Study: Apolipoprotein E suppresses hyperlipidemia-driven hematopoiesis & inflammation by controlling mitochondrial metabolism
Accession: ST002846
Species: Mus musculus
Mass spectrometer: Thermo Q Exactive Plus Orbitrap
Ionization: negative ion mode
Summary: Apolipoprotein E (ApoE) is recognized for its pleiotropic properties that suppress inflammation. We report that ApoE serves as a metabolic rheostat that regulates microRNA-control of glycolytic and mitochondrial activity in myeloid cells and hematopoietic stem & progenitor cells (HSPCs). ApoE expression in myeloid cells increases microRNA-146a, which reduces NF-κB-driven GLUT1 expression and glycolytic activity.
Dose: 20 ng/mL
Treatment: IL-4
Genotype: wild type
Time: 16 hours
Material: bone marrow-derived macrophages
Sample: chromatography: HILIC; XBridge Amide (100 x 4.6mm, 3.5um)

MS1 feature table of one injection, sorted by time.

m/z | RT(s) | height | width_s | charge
61.9883 | 7 | 7.7e6 | 41 | -
209.9493 | 7 | 4.3e6 | 7 | 1
88.0407 | 15 | 1.6e6 | 16 | -
60.0171 | 17 | 3.8e6 | 14 | -
65.0145 | 22 | 2.4e6 | 26 | -
60.0171 | 24 | 3.8e6 | 9 | -
89.0248 | 31 | 3.0e6 | 12 | -
88.0407 | 33 | 1.6e6 | 16 | -
60.0172 | 41 | 3.8e6 | 7 | 1
89.0248 | 45 | 3.0e6 | 33 | -
88.0407 | 45 | 1.7e6 | 16 | -
65.0145 | 53 | 2.4e6 | 21 | -
61.9883 | 55 | 3.4e6 | 33 | -
88.0407 | 62 | 1.5e6 | 9 | -
89.0248 | 66 | 2.9e6 | 7 | -
65.0145 | 71 | 2.1e6 | 21 | -
88.0407 | 78 | 1.6e6 | 21 | -
60.0171 | 83 | 4.0e6 | 41 | -
89.0248 | 85 | 3.0e6 | 17 | -
65.0145 | 85 | 2.3e6 | 35 | -
60.0172 | 88 | 3.4e6 | 10 | -
88.0407 | 91 | 1.6e6 | 16 | -
61.9883 | 98 | 2.4e6 | 64 | -
88.0408 | 100 | 1.6e6 | 7 | -
89.0248 | 102 | 2.9e6 | 14 | -
60.0172 | 110 | 3.8e6 | 9 | -
88.0408 | 121 | 1.6e6 | 24 | -
89.0248 | 124 | 2.9e6 | 38 | -
89.0247 | 128 | 2.9e6 | 16 | -
65.0145 | 129 | 2.1e6 | 40 | -
88.0407 | 145 | 1.6e6 | 26 | -
60.0172 | 152 | 3.8e6 | 10 | -
89.0248 | 161 | 3.3e6 | 45 | -
498.9307 | 161 | 3.0e6 | 10 | 1
412.9674 | 169 | 3.8e6 | 8 | 1
259.0363 | 169 | 2.9e6 | 8 | 1
473.2835 | 169 | 2.1e6 | 7 | 1
293.1796 | 171 | 2.1e6 | 8 | 1
315.0112 | 171 | 2.0e6 | 10 | 1
98.9491 | 171 | 1.7e6 | 8 | -
270.1350 | 171 | 1.5e6 | 8 | 1
61.0180 | 172 | 2.7e6 | 169 | -
265.1482 | 174 | 7.1e6 | 10 | 1
865.5107 | 174 | 2.0e6 | 10 | 1
867.5254 | 174 | 2.0e6 | 10 | 1
313.0790 | 176 | 6.0e6 | 15 | -
695.3173 | 176 | 5.3e6 | 10 | 1
239.0600 | 177 | 1.0e7 | 13 | -
165.0411 | 177 | 5.5e6 | 15 | 1
325.1849 | 177 | 3.6e6 | 12 | 1
819.5240 | 177 | 2.2e6 | 10 | 1
298.1302 | 179 | 1.3e7 | 10 | 1
311.1692 | 179 | 5.5e6 | 10 | 1
294.0658 | 181 | 4.8e6 | 12 | 1
343.1711 | 181 | 4.0e6 | 8 | 1
297.1535 | 181 | 2.8e6 | 10 | 1
388.1563 | 181 | 1.9e6 | 8 | 1
219.1758 | 181 | 1.8e6 | 12 | 1
295.1226 | 181 | 1.4e6 | 8 | 1
134.8949 | 182 | 1.8e7 | 18 | -
136.8920 | 182 | 5.8e6 | 18 | -
61.9883 | 182 | 2.3e6 | 8 | -
135.8950 | 182 | 2.0e6 | 18 | 1
223.1013 | 182 | 1.4e6 | 10 | 1
434.2671 | 184 | 2.1e7 | 10 | 1
374.2458 | 184 | 8.7e6 | 10 | 1
209.0857 | 184 | 5.8e6 | 10 | 1
187.0074 | 184 | 2.8e6 | 10 | 1
410.2226 | 184 | 2.3e6 | 10 | 1
415.3075 | 184 | 1.5e6 | 10 | 1
200.0569 | 186 | 8.6e6 | 10 | 1
225.1500 | 186 | 5.3e6 | 8 | 1
296.0451 | 186 | 2.2e6 | 12 | 1
389.2918 | 186 | 1.7e6 | 10 | 1
195.0700 | 187 | 3.4e6 | 10 | 1
211.1344 | 187 | 3.4e6 | 10 | -
61.9883 | 187 | 2.7e6 | 10 | -
214.0514 | 187 | 2.6e6 | 8 | 1
228.0187 | 187 | 1.9e6 | 10 | -
172.9917 | 187 | 1.5e6 | 10 | -
229.1449 | 189 | 2.6e6 | 10 | 1
270.0259 | 191 | 6.1e6 | 10 | 1
327.2337 | 191 | 3.3e6 | 8 | 1
65.0145 | 191 | 2.2e6 | 138 | -
181.0544 | 191 | 2.0e6 | 15 | 1
289.1297 | 191 | 1.9e6 | 10 | 1
379.2530 | 191 | 1.7e6 | 8 | 1
329.2493 | 191 | 1.6e6 | 7 | 1
283.2647 | 192 | 8.6e7 | 8 | 1
281.2491 | 192 | 1.3e7 | 8 | 1
445.1876 | 192 | 1.2e7 | 8 | 1
269.2489 | 192 | 2.8e6 | 10 | 1
195.1394 | 192 | 2.7e6 | 10 | 1
303.2335 | 192 | 2.4e6 | 8 | 1
287.1060 | 192 | 2.3e6 | 8 | 1
445.2009 | 192 | 1.9e6 | 8 | 1
343.2862 | 192 | 1.8e6 | 8 | 1
421.1564 | 192 | 1.4e6 | 8 | 1
239.1293 | 194 | 2.9e7 | 10 | 1
279.2334 | 194 | 4.3e6 | 8 | 1
255.2333 | 195 | 1.6e8 | 8 | 1
241.1449 | 195 | 1.1e8 | 10 | 1
257.1398 | 195 | 3.3e7 | 12 | 1
197.1551 | 195 | 2.0e7 | 10 | 1
483.2972 | 195 | 8.1e6 | 8 | 1
315.2547 | 195 | 3.5e6 | 8 | 1
499.2921 | 195 | 2.8e6 | 8 | 1
351.2216 | 195 | 2.7e6 | 8 | 1
253.2178 | 195 | 2.6e6 | 8 | 1
337.2367 | 195 | 1.9e6 | 8 | 1
353.2106 | 195 | 1.7e6 | 8 | 1
299.2021 | 195 | 1.6e6 | 10 | 1
241.2175 | 197 | 1.1e7 | 10 | 1
167.0386 | 197 | 7.5e6 | 12 | 1
245.1398 | 197 | 5.9e6 | 8 | 1
249.1534 | 197 | 5.8e6 | 10 | 1
235.0650 | 197 | 4.6e6 | 12 | 1
301.2026 | 197 | 4.4e6 | 10 | 1
227.2020 | 199 | 2.5e7 | 8 | 1
183.1394 | 199 | 5.7e6 | 8 | 1
211.1343 | 199 | 3.5e6 | 8 | 1
138.0199 | 199 | 1.6e6 | 8 | -
255.1243 | 200 | 6.1e6 | 13 | 1
60.0171 | 200 | 5.0e6 | 97 | -
297.2440 | 200 | 4.0e6 | 12 | 1
213.1864 | 202 | 3.0e7 | 10 | 1
235.1377 | 202 | 2.2e6 | 10 | 1
199.1345 | 204 | 2.3e7 | 8 | 1
295.1557 | 204 | 5.1e6 | 8 | 1
121.0297 | 204 | 4.2e6 | 10 | 1
151.0403 | 204 | 2.3e6 | 8 | -
215.1292 | 204 | 1.9e6 | 18 | -
225.1863 | 204 | 1.7e6 | 12 | 1
223.0650 | 204 | 1.5e6 | 13 | 1
199.1706 | 206 | 7.2e7 | 8 | 1
112.9858 | 206 | 3.3e6 | 10 | -
146.9087 | 206 | 3.1e6 | 10 | -
235.1707 | 206 | 2.4e6 | 7 | 1
153.0230 | 206 | 2.0e6 | 15 | -
269.2126 | 207 | 1.5e7 | 12 | 1
277.1449 | 207 | 4.0e6 | 8 | 1
299.2597 | 207 | 2.6e6 | 10 | 1
126.9053 | 209 | 1.8e6 | 8 | -
211.1707 | 209 | 1.7e6 | 12 | 1
233.1551 | 209 | 1.4e6 | 8 | 1
185.1550 | 211 | 2.9e7 | 8 | 1
185.1188 | 212 | 3.0e7 | 8 | 1
255.1970 | 212 | 7.1e6 | 10 | 1
273.1347 | 214 | 6.6e6 | 8 | 1
229.1812 | 214 | 4.5e6 | 10 | -
213.1136 | 214 | 2.6e6 | 12 | 1
271.2282 | 216 | 1.1e7 | 8 | 1
123.9023 | 216 | 6.1e6 | 20 | -
125.9002 | 216 | 3.0e6 | 15 | -
257.1763 | 216 | 2.2e6 | 13 | 1
171.1394 | 217 | 2.6e7 | 8 | 1
241.1813 | 217 | 1.1e7 | 11 | 1
309.1714 | 217 | 9.4e6 | 10 | 1
199.0980 | 217 | 5.0e6 | 10 | 1
195.1394 | 217 | 1.6e6 | 8 | 1
269.1398 | 219 | 7.2e6 | 8 | 1
293.1763 | 220 | 7.9e6 | 8 | 1
748.5359 | 220 | 1.4e6 | 8 | 1
239.0330 | 222 | 2.6e6 | 8 | -
722.5179 | 222 | 2.1e6 | 8 | 1
157.1236 | 224 | 8.3e7 | 8 | 1
139.0073 | 224 | 1.4e7 | 10 | 1
447.1352 | 224 | 8.0e6 | 7 | 1
257.2126 | 224 | 4.9e6 | 13 | 1
227.1656 | 225 | 1.4e7 | 8 | 1
301.0521 | 225 | 3.3e6 | 10 | -
185.0823 | 225 | 2.1e6 | 12 | -
159.0665 | 227 | 1.7e7 | 7 | 1
243.1968 | 227 | 1.2e7 | 7 | 1
115.0766 | 227 | 9.7e6 | 7 | 1
145.0873 | 227 | 6.9e6 | 10 | 1
273.1710 | 227 | 6.4e6 | 10 | 1
229.1448 | 227 | 4.6e6 | 13 | 1
187.0979 | 227 | 4.5e6 | 20 | 1
267.1605 | 227 | 3.6e6 | 8 | 1
283.1919 | 227 | 2.7e6 | 8 | 1
171.0125 | 227 | 1.9e6 | 8 | -
191.1081 | 227 | 1.6e6 | 7 | -
213.1500 | 229 | 1.5e7 | 8 | 1
143.1080 | 229 | 7.0e6 | 8 | 1
173.0823 | 229 | 4.9e6 | 17 | -
215.1292 | 229 | 3.5e6 | 10 | 1
273.0983 | 229 | 3.4e6 | 8 | 1
174.0233 | 229 | 2.1e6 | 7 | -
193.0179 | 229 | 1.4e6 | 8 | -
173.1186 | 230 | 4.1e7 | 8 | 1
253.1449 | 230 | 3.0e7 | 7 | 1
215.1656 | 230 | 2.1e7 | 7 | 1
187.1343 | 230 | 1.5e7 | 8 | 1
129.0560 | 230 | 1.5e7 | 8 | 1
177.0925 | 230 | 1.4e7 | 7 | 1
185.1187 | 230 | 1.1e7 | 8 | 1
201.1500 | 230 | 9.8e6 | 13 | 1
199.1343 | 230 | 9.2e6 | 7 | 1
353.0498 | 230 | 8.5e6 | 5 | 1
